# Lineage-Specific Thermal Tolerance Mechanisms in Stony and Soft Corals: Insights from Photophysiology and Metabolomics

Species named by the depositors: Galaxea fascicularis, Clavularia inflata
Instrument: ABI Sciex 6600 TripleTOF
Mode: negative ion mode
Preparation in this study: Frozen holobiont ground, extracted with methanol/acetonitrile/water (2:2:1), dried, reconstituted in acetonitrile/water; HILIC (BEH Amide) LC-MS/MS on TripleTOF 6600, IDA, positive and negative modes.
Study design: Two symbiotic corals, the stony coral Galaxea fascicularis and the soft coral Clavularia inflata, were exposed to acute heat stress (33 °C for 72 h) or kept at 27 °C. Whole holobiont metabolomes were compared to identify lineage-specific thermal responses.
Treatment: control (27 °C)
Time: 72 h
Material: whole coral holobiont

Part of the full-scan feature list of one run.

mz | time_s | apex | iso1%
791.499 | 71 | 3.6e6 | -
125.061 | 71 | 3.5e6 | -
110.025 | 71 | 3.5e6 | -
783.618 | 71 | 3.3e6 | -
768.600 | 71 | 2.9e6 | -
564.295 | 71 | 2.5e6 | -
380.254 | 71 | 2.3e6 | -
1118.821 | 71 | 2.0e6 | -
779.498 | 71 | 1.7e6 | -
108.009 | 71 | 1.6e6 | -
449.303 | 71 | 1.4e6 | -
751.467 | 71 | 1.2e6 | -
141.019 | 71 | 8.1e6 | -
276.088 | 71 | 5.4e6 | 20
311.223 | 71 | 5.1e6 | -
87.020 | 71 | 5.1e6 | -
193.051 | 71 | 4.1e6 | -
331.192 | 71 | 3.6e6 | -
505.341 | 71 | 1.7e6 | -
265.181 | 71 | 1.6e6 | -
136.999 | 71 | 1.3e6 | -
397.259 | 71 | 1.3e6 | -
1070.560 | 71 | 1.3e6 | -
796.632 | 71 | 1.3e6 | -
368.694 | 71 | 1.0e6 | -
1104.807 | 71 | 9.6e5 | -
264.088 | 72 | 4.9e6 | -
425.338 | 72 | 4.4e6 | 27
303.099 | 72 | 3.6e6 | -
253.072 | 72 | 3.4e6 | -
477.172 | 72 | 2.8e6 | -
588.448 | 72 | 1.5e6 | -
1067.541 | 72 | 1.5e6 | -
249.077 | 72 | 1.4e6 | -
246.077 | 72 | 1.4e6 | -
393.301 | 72 | 1.3e6 | -
526.241 | 72 | 1.2e6 | -
572.417 | 72 | 1.1e6 | -
188.002 | 72 | 1.0e6 | -
309.207 | 73 | 9.4e6 | 18
452.349 | 73 | 6.3e6 | -
782.615 | 73 | 5.5e6 | -
726.552 | 73 | 5.5e6 | 42
168.030 | 73 | 4.6e6 | -
337.239 | 73 | 3.2e6 | -
712.537 | 73 | 2.2e6 | -
466.365 | 73 | 1.8e6 | -
94.030 | 73 | 1.4e6 | -
383.109 | 73 | 1.3e6 | -
511.176 | 73 | 1.2e6 | -
241.072 | 73 | 1.2e6 | -
189.005 | 73 | 1.1e6 | -
381.265 | 73 | 9.2e5 | -
115.051 | 73 | 8.9e5 | -
231.066 | 73 | 7.5e5 | -
140.986 | 73 | 1.6e6 | -
228.051 | 73 | 1.3e6 | -
206.046 | 73 | 9.6e5 | -
159.068 | 73 | 7.5e5 | -
108.020 | 74 | 6.7e6 | -
178.844 | 74 | 1.6e6 | -
180.842 | 74 | 1.5e6 | -
146.000 | 74 | 1.3e6 | -
592.306 | 74 | 1.2e6 | -
818.592 | 74 | 1.2e6 | -
227.032 | 74 | 1.1e6 | -
762.530 | 74 | 1.0e6 | -
192.030 | 74 | 1.0e6 | -
265.091 | 74 | 9.9e5 | -
190.051 | 74 | 8.6e5 | -
233.057 | 74 | 8.0e5 | -
172.026 | 74 | 7.2e5 | -
525.238 | 75 | 3.4e6 | -
267.197 | 75 | 1.6e6 | -
283.003 | 75 | 1.2e6 | -
293.176 | 75 | 9.7e5 | -
713.541 | 75 | 8.0e5 | -
142.023 | 75 | 6.5e5 | -
311.186 | 75 | 8.2e6 | 15
249.028 | 75 | 7.9e6 | -
900.642 | 75 | 4.7e6 | 66
251.025 | 75 | 2.7e6 | -
152.035 | 75 | 8.7e5 | -
84.009 | 75 | 7.8e5 | -
101.024 | 76 | 1.0e7 | -
844.579 | 76 | 5.3e6 | 42
428.131 | 76 | 2.6e6 | -
223.073 | 76 | 1.5e6 | -
85.028 | 76 | 1.1e6 | -
234.016 | 76 | 8.2e5 | -
196.062 | 77 | 4.3e6 | -
130.041 | 77 | 3.9e6 | -
637.428 | 77 | 2.3e6 | 46
240.051 | 77 | 1.8e6 | -
337.035 | 77 | 1.0e6 | -
387.148 | 77 | 1.0e6 | -
176.010 | 77 | 9.6e5 | -
322.078 | 77 | 8.8e5 | -
275.068 | 77 | 8.4e5 | -
612.408 | 77 | 7.1e5 | -
692.459 | 77 | 1.3e7 | 43
186.041 | 77 | 6.0e6 | -
321.109 | 77 | 6.0e6 | 17
551.163 | 77 | 1.2e6 | -
160.015 | 77 | 6.8e5 | -
144.057 | 77 | 6.6e5 | -
207.045 | 78 | 7.1e6 | -
678.444 | 78 | 6.1e6 | 42
560.417 | 78 | 3.6e6 | 38
830.563 | 78 | 2.2e6 | 57
197.057 | 78 | 1.7e6 | -
623.413 | 78 | 1.2e6 | -
596.394 | 78 | 8.9e5 | -
887.630 | 78 | 7.5e5 | -
199.134 | 79 | 8.2e6 | 11
610.407 | 79 | 2.2e6 | 36
308.088 | 79 | 2.0e6 | -
177.989 | 79 | 7.3e5 | -
156.057 | 79 | 7.2e5 | -
403.136 | 79 | 2.0e6 | -
504.348 | 79 | 1.8e6 | -
113.058 | 79 | 1.6e6 | -
169.062 | 79 | 1.4e6 | -
167.046 | 79 | 1.1e6 | -
158.036 | 79 | 5.9e5 | -
125.036 | 80 | 1.2e7 | 6
307.086 | 80 | 2.6e6 | -
197.118 | 80 | 6.6e5 | -
181.026 | 80 | 6.5e5 | -
193.026 | 80 | 6.0e5 | -
737.452 | 80 | 2.8e6 | 49
205.051 | 80 | 1.5e6 | -
690.444 | 80 | 1.4e6 | 57
630.321 | 80 | 1.1e6 | -
609.349 | 80 | 7.4e5 | -
278.053 | 80 | 7.0e5 | -
717.386 | 80 | 6.8e5 | -
315.084 | 80 | 6.6e5 | -
180.005 | 80 | 6.1e5 | -
155.046 | 81 | 1.1e7 | -
627.303 | 81 | 4.9e6 | 34
90.028 | 81 | 2.3e6 | -
185.043 | 81 | 2.0e6 | -
183.041 | 81 | 1.7e6 | -
222.052 | 81 | 1.2e6 | -
194.057 | 81 | 1.2e6 | -
165.031 | 81 | 1.1e6 | -
179.046 | 81 | 9.8e5 | -
994.581 | 81 | 9.1e5 | -
192.042 | 81 | 8.8e5 | -
1089.568 | 81 | 8.1e5 | -
989.619 | 81 | 7.7e5 | -
609.397 | 82 | 3.8e6 | -
582.379 | 82 | 3.8e6 | 32
118.023 | 82 | 2.1e6 | -
134.895 | 82 | 1.9e6 | -
198.006 | 82 | 1.8e6 | -
676.428 | 82 | 7.6e5 | -
73.826 | 82 | 7.5e5 | -
1087.561 | 82 | 7.2e5 | -
486.250 | 82 | 6.4e5 | -
288.072 | 82 | 9.9e6 | 15
662.412 | 82 | 4.6e6 | 34
180.034 | 82 | 3.0e6 | -
629.318 | 82 | 2.6e6 | -
394.126 | 82 | 1.8e6 | -
123.009 | 82 | 1.1e6 | -
126.056 | 82 | 7.4e5 | -
371.110 | 82 | 7.0e5 | -
580.362 | 82 | 6.9e5 | -
315.197 | 84 | 6.2e6 | 22
1073.567 | 84 | 4.3e6 | 60
1071.553 | 84 | 3.5e6 | 66
635.332 | 84 | 1.3e6 | -
607.381 | 84 | 8.8e5 | -
266.067 | 84 | 7.2e5 | -
149.977 | 84 | 6.6e5 | -
271.207 | 84 | 2.1e6 | -
229.181 | 84 | 1.9e6 | -
650.413 | 84 | 1.5e6 | -
266.053 | 84 | 8.0e5 | -
177.092 | 84 | 7.2e5 | -
123.979 | 84 | 6.2e5 | -
195.103 | 85 | 7.7e6 | 13
308.973 | 85 | 2.1e6 | -
310.971 | 85 | 1.9e6 | -
353.030 | 85 | 1.9e6 | -
136.005 | 85 | 1.8e6 | -
293.046 | 85 | 1.5e6 | -
136.892 | 85 | 7.9e5 | -
710.428 | 85 | 6.9e5 | -
444.126 | 85 | 6.6e5 | -
141.031 | 86 | 3.6e6 | -
267.020 | 86 | 1.9e6 | -
320.062 | 86 | 1.3e6 | -
257.028 | 86 | 1.2e6 | -
991.513 | 86 | 8.7e5 | -
241.083 | 86 | 7.4e5 | -
355.189 | 86 | 6.6e5 | -
393.072 | 86 | 1.2e7 | 13
868.579 | 86 | 7.3e6 | 59
184.025 | 86 | 5.7e6 | -
93.021 | 86 | 2.0e6 | -
112.004 | 86 | 1.8e6 | -
567.159 | 86 | 1.7e6 | -
813.548 | 86 | 8.8e5 | -
1086.564 | 86 | 6.8e5 | -
202.036 | 87 | 9.8e6 | 8
265.023 | 87 | 6.3e6 | -
158.046 | 87 | 4.1e6 | -
568.280 | 87 | 4.1e6 | 28
328.079 | 87 | 3.5e6 | -
111.009 | 87 | 3.2e6 | -
504.347 | 87 | 2.4e6 | 36
761.411 | 87 | 1.4e6 | -
287.165 | 87 | 1.0e6 | -
185.000 | 87 | 6.6e5 | -
313.181 | 87 | 5.7e5 | -
734.383 | 88 | 3.1e6 | 29
1045.538 | 88 | 1.9e6 | 71
866.564 | 88 | 1.1e6 | -
399.105 | 88 | 1.0e6 | -
786.529 | 88 | 9.7e5 | 58
787.460 | 88 | 8.1e5 | -
912.633 | 88 | 5.7e6 | 61
854.564 | 88 | 5.1e6 | 55
1047.552 | 88 | 2.8e6 | 77
508.133 | 88 | 1.4e6 | -
289.181 | 88 | 1.1e6 | -
378.265 | 88 | 1.0e6 | -
747.396 | 88 | 9.2e5 | -
271.057 | 88 | 7.7e5 | -
393.301 | 89 | 4.3e6 | 31
681.349 | 89 | 2.2e6 | 38
211.098 | 89 | 1.5e6 | -
375.290 | 89 | 1.2e6 | -
179.035 | 89 | 1.1e6 | -
988.616 | 89 | 1.0e6 | -
772.513 | 89 | 7.1e5 | -
304.067 | 90 | 1.2e7 | 12
517.341 | 90 | 1.1e7 | 31
736.538 | 90 | 5.1e6 | 51
404.120 | 90 | 1.7e6 | -
277.056 | 90 | 1.2e6 | -
748.536 | 90 | 9.6e5 | -
525.307 | 90 | 9.0e5 | -
125.007 | 90 | 8.0e5 | -
236.068 | 90 | 7.1e5 | -
490.331 | 90 | 3.9e6 | 23
447.134 | 90 | 1.3e6 | -
951.572 | 90 | 1.2e6 | -
205.062 | 90 | 7.7e5 | -
722.521 | 90 | 7.6e5 | -
96.045 | 90 | 7.1e5 | -
239.056 | 90 | 7.0e5 | -
420.141 | 90 | 7.0e5 | -
733.380 | 91 | 8.3e6 | -
421.273 | 91 | 4.2e6 | 29
197.082 | 91 | 3.6e6 | -
151.040 | 91 | 3.1e6 | -
137.011 | 91 | 2.5e6 | -
603.251 | 91 | 2.1e6 | 44
491.142 | 91 | 9.6e5 | -
795.610 | 91 | 9.2e5 | -
346.982 | 91 | 8.4e5 | -
132.057 | 91 | 7.3e5 | -
148.040 | 91 | 6.4e5 | -
371.110 | 91 | 6.2e5 | -
275.068 | 91 | 6.0e5 | -
129.019 | 92 | 8.9e6 | -
200.056 | 92 | 6.6e6 | 8
80.965 | 92 | 5.8e6 | -
249.036 | 92 | 4.5e6 | -
285.073 | 92 | 3.9e6 | -
169.087 | 92 | 2.7e6 | -
138.003 | 92 | 2.7e6 | -
629.195 | 92 | 2.1e6 | 26
566.347 | 92 | 2.0e6 | -
107.036 | 92 | 2.0e6 | -
278.078 | 92 | 1.6e6 | -
463.303 | 92 | 1.5e6 | -
341.085 | 92 | 1.4e6 | -
327.233 | 92 | 1.3e6 | -
438.334 | 92 | 1.2e6 | -
187.026 | 92 | 9.2e5 | -
180.016 | 92 | 7.8e5 | -
223.036 | 92 | 7.0e5 | -
87.009 | 92 | 1.2e7 | -
349.202 | 92 | 4.8e6 | 25
319.067 | 92 | 3.8e6 | -
283.192 | 92 | 1.1e6 | -
211.134 | 92 | 9.7e5 | -
518.370 | 92 | 8.8e5 | -
125.097 | 92 | 7.7e5 | -
223.134 | 92 | 7.7e5 | -
169.016 | 92 | 7.2e5 | -
997.554 | 92 | 6.4e5 | -
489.310 | 93 | 8.2e6 | 26
177.041 | 93 | 4.0e6 | -
137.036 | 93 | 3.9e6 | -
153.031 | 93 | 3.7e6 | -
539.290 | 93 | 3.6e6 | 30
230.103 | 93 | 3.3e6 | -
85.029 | 93 | 2.4e6 | -
114.934 | 93 | 2.4e6 | -
451.320 | 93 | 2.0e6 | -
250.072 | 93 | 1.6e6 | -
281.176 | 93 | 1.5e6 | -
359.223 | 93 | 1.4e6 | -
380.110 | 93 | 1.1e6 | -
524.407 | 93 | 1.0e6 | -
86.001 | 93 | 8.5e5 | -
222.018 | 93 | 7.6e5 | -
246.062 | 93 | 6.9e5 | -
488.315 | 94 | 2.0e6 | -
321.921 | 94 | 8.2e5 | -
233.057 | 94 | 7.1e5 | -
138.971 | 94 | 6.6e5 | -
609.349 | 94 | 6.4e5 | -
953.526 | 94 | 9.9e5 | -
406.126 | 94 | 8.1e5 | -
216.088 | 95 | 4.2e6 | -
118.041 | 95 | 1.6e6 | -
230.067 | 95 | 1.4e6 | -
935.577 | 95 | 1.4e6 | 61
958.633 | 95 | 8.8e5 | -
287.165 | 95 | 8.8e5 | -
302.221 | 95 | 8.0e5 | -
411.323 | 95 | 7.5e5 | -
165.092 | 95 | 7.3e5 | -
552.330 | 95 | 7.1e5 | -
92.034 | 95 | 6.0e5 | -
408.141 | 96 | 2.3e6 | -
893.639 | 96 | 1.5e6 | 51
279.233 | 96 | 1.4e6 | -
955.541 | 96 | 1.1e6 | 67
181.038 | 96 | 1.0e6 | -
159.068 | 96 | 7.1e5 | -
989.504 | 96 | 6.1e5 | -
98.025 | 96 | 1.1e7 | -
255.233 | 96 | 7.7e6 | 20
491.322 | 96 | 3.2e6 | -
534.329 | 96 | 2.3e6 | -
783.620 | 96 | 2.3e6 | 26
171.030 | 96 | 1.9e6 | -
551.344 | 96 | 1.8e6 | -
339.120 | 96 | 1.5e6 | -
306.179 | 96 | 1.4e6 | -
280.119 | 96 | 1.2e6 | -
929.527 | 96 | 1.2e6 | -
319.923 | 96 | 1.1e6 | -
586.433 | 96 | 9.8e5 | -
513.307 | 96 | 9.6e5 | -
86.001 | 96 | 8.9e5 | -
839.494 | 96 | 7.8e5 | -
181.016 | 96 | 6.3e5 | -
96.020 | 96 | 6.1e5 | -
99.020 | 97 | 7.3e6 | -
287.088 | 97 | 5.0e6 | 14
122.036 | 97 | 2.8e6 | -
277.217 | 97 | 2.6e6 | -
269.078 | 97 | 2.5e6 | -
608.308 | 97 | 1.9e6 | -
610.324 | 97 | 1.7e6 | -
324.921 | 97 | 1.5e6 | -
991.514 | 97 | 1.3e6 | 83
176.035 | 97 | 1.2e6 | -
157.015 | 97 | 1.2e6 | -
254.034 | 97 | 1.1e6 | -
86.025 | 97 | 8.9e5 | -
94.030 | 97 | 8.9e5 | -
823.597 | 97 | 8.4e5 | -
147.031 | 97 | 8.4e5 | -
588.205 | 97 | 8.3e5 | -
97.041 | 97 | 7.9e5 | -
148.015 | 97 | 7.6e5 | -
91.013 | 97 | 7.5e5 | -
103.017 | 97 | 7.5e5 | -
796.631 | 97 | 7.4e5 | -
451.283 | 97 | 7.3e5 | -
144.038 | 97 | 6.9e5 | -
144.020 | 97 | 6.9e5 | -
965.501 | 97 | 6.8e5 | -
954.531 | 97 | 6.1e5 | -
509.276 | 98 | 1.2e7 | 33
552.282 | 98 | 1.1e7 | -
511.292 | 98 | 9.9e6 | 29
100.999 | 98 | 8.5e6 | -
554.297 | 98 | 8.1e6 | 32
273.186 | 98 | 7.2e6 | 20
569.299 | 98 | 5.2e6 | 37
571.313 | 98 | 4.8e6 | 28
117.929 | 98 | 4.7e6 | -
545.253 | 98 | 4.3e6 | 34
635.413 | 98 | 2.8e6 | 43
547.271 | 98 | 2.6e6 | 37
838.617 | 98 | 2.1e6 | 46
857.603 | 98 | 2.1e6 | -
229.196 | 98 | 1.9e6 | -
474.299 | 98 | 1.8e6 | -
